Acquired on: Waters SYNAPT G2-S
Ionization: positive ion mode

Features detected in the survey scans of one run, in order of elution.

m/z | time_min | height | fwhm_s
291.106 | 6.71 | 5.8e2 | 7
237.124 | 6.71 | 4.8e2 | 7
270.064 | 6.72 | 2.5e3 | 8
212.092 | 6.72 | 1.6e3 | 8
325.113 | 6.72 | 1.5e3 | 9
252.054 | 6.72 | 1.2e3 | 9
360.151 | 6.72 | 1.2e3 | 6
289.092 | 6.72 | 1.0e3 | 16
508.275 | 6.72 | 5.9e2 | 7
444.173 | 6.72 | 5.9e2 | 13
208.097 | 6.72 | 5.8e2 | 12
260.125 | 6.72 | 5.4e2 | 9
343.123 | 6.72 | 4.8e2 | 9
380.155 | 6.72 | 4.8e2 | 8
298.092 | 6.75 | 2.2e3 | 6
759.222 | 6.75 | 1.3e3 | 31
142.087 | 6.75 | 1.2e3 | 14
122.060 | 6.75 | 5.7e2 | 8
247.165 | 6.77 | 2.4e3 | 8
289.176 | 6.77 | 2.0e3 | 8
213.124 | 6.77 | 1.1e3 | 19
152.036 | 6.77 | 1.1e3 | 8
302.086 | 6.77 | 5.5e2 | 8
323.160 | 6.79 | 1.3e3 | 4
338.087 | 6.79 | 6.7e2 | 5
158.093 | 6.79 | 6.6e2 | 19
173.021 | 6.79 | 4.7e2 | 7
251.139 | 6.80 | 1.9e3 | 11
176.091 | 6.80 | 1.1e3 | 4
258.098 | 6.80 | 1.1e3 | 11
531.131 | 6.80 | 6.4e2 | 9
243.065 | 6.80 | 4.8e2 | 10
244.129 | 6.82 | 2.4e3 | 5
169.061 | 6.82 | 1.4e3 | 8
182.081 | 6.82 | 1.2e3 | 9
311.161 | 6.82 | 1.1e3 | 10
254.102 | 6.82 | 6.9e2 | 25
115.087 | 6.82 | 5.7e2 | 11
185.128 | 6.82 | 5.1e2 | 12
178.950 | 6.82 | 4.7e2 | 3
154.050 | 6.86 | 2.6e3 | 5
283.128 | 6.86 | 1.3e3 | 9
410.105 | 6.86 | 1.3e3 | 5
432.086 | 6.86 | 1.2e3 | 5
305.161 | 6.86 | 1.1e3 | 9
182.092 | 6.86 | 8.0e2 | 12
219.047 | 6.86 | 7.3e2 | 7
116.071 | 6.87 | 1.6e3 | 30
448.060 | 6.87 | 1.3e3 | 6
335.073 | 6.87 | 1.3e3 | 5
341.170 | 6.87 | 1.2e3 | 5
307.079 | 6.87 | 8.8e2 | 8
219.135 | 6.87 | 5.9e2 | 20
220.119 | 6.87 | 5.1e2 | 9
362.103 | 6.87 | 5.0e2 | 4
224.128 | 6.89 | 1.4e3 | 8
289.140 | 6.89 | 5.7e2 | 8
230.114 | 6.91 | 1.3e3 | 18
291.105 | 6.91 | 8.9e2 | 8
196.097 | 6.91 | 7.9e2 | 21
175.119 | 6.91 | 7.6e2 | 17
100.076 | 6.91 | 6.0e2 | 15
158.081 | 6.92 | 2.6e3 | 17
166.086 | 6.92 | 2.1e3 | 17
157.097 | 6.92 | 1.7e3 | 9
291.145 | 6.92 | 1.5e3 | 5
120.081 | 6.92 | 7.3e2 | 18
113.071 | 6.92 | 5.8e2 | 17
149.027 | 6.94 | 2.3e3 | 11
115.087 | 6.94 | 5.1e2 | 7
276.155 | 6.94 | 4.9e2 | 9
166.053 | 6.96 | 1.6e3 | 10
345.093 | 6.96 | 1.3e3 | 6
169.061 | 6.98 | 2.0e3 | 11
347.097 | 6.98 | 1.5e3 | 6
547.105 | 6.98 | 1.5e3 | 6
333.117 | 6.98 | 6.1e2 | 9
526.176 | 6.99 | 2.5e3 | 7
171.066 | 6.99 | 2.2e3 | 6
531.132 | 6.99 | 1.5e3 | 6
311.076 | 6.99 | 5.0e2 | 6
275.070 | 7.02 | 2.4e3 | 21
519.115 | 7.02 | 2.2e3 | 6
281.113 | 7.02 | 1.2e3 | 6
235.108 | 7.02 | 8.7e2 | 6
174.075 | 7.02 | 8.1e2 | 11
271.060 | 7.02 | 5.6e2 | 10
247.075 | 7.02 | 5.0e2 | 9
453.144 | 7.04 | 2.6e3 | 19
422.102 | 7.04 | 1.9e3 | 20
475.125 | 7.04 | 1.6e3 | 19
173.092 | 7.04 | 1.4e3 | 41
189.033 | 7.04 | 1.4e3 | 17
128.071 | 7.04 | 1.1e3 | 18
244.118 | 7.04 | 6.5e2 | 6
174.077 | 7.04 | 5.6e2 | 12
140.107 | 7.06 | 9.6e2 | 10
243.134 | 7.06 | 6.3e2 | 9
238.072 | 7.06 | 5.5e2 | 9
338.172 | 7.06 | 5.4e2 | 7
